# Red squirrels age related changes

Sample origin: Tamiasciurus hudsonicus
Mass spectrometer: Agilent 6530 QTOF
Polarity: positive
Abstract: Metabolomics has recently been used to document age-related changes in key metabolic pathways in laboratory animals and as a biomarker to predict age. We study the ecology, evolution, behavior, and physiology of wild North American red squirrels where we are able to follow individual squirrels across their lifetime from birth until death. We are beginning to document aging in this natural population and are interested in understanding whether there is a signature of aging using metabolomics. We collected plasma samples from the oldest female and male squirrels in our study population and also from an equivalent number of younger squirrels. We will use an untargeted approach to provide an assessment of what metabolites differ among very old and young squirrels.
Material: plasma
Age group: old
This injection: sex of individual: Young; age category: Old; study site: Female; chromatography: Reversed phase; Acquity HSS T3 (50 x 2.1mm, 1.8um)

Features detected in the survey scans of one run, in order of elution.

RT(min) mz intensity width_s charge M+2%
22.97 659.439 5.1e3 17 1 -
22.97 714.469 5.1e3 6 - -
22.97 650.465 5.0e3 3 - -
22.97 541.386 5.0e3 4 - -
22.97 780.549 4.9e3 4 - -
22.97 927.737 4.8e3 20 1 -
22.97 782.552 4.8e3 9 - -
22.97 804.549 4.6e3 6 1 -
22.97 876.549 4.5e3 9 - -
22.97 691.474 4.4e3 7 - -
22.97 738.479 4.4e3 4 - -
22.97 665.441 4.2e3 4 - -
22.97 896.561 4.1e3 5 1 -
22.97 809.585 3.8e3 5 - -
22.97 565.512 3.7e3 2 - -
22.97 367.320 3.7e3 3 - -
22.97 620.472 3.7e3 4 - -
22.97 874.553 3.5e3 3 - -
22.97 599.443 3.4e3 5 - -
22.97 796.516 3.4e3 4 1 -
22.97 621.454 3.3e3 4 - -
22.97 483.350 3.1e3 10 - -
22.97 167.072 3.0e3 7 - -
22.97 644.454 2.9e3 8 - -
22.97 585.422 2.9e3 6 - -
22.97 771.495 2.9e3 7 1 -
22.97 478.357 2.9e3 5 - -
22.97 535.388 2.6e3 5 - -
22.97 683.565 2.6e3 15 - -
22.97 789.542 2.6e3 6 - -
22.97 925.712 2.5e3 14 - -
22.97 912.564 2.5e3 4 - -
22.97 571.406 2.5e3 9 - -
22.98 561.397 1.1e4 5 - -
22.98 878.560 9.4e3 4 - -
22.98 427.339 7.7e3 3 - -
22.98 384.207 7.1e3 6 - -
22.98 647.560 6.7e3 2 - -
22.98 693.472 5.6e3 7 - -
22.98 442.246 4.3e3 3 - -
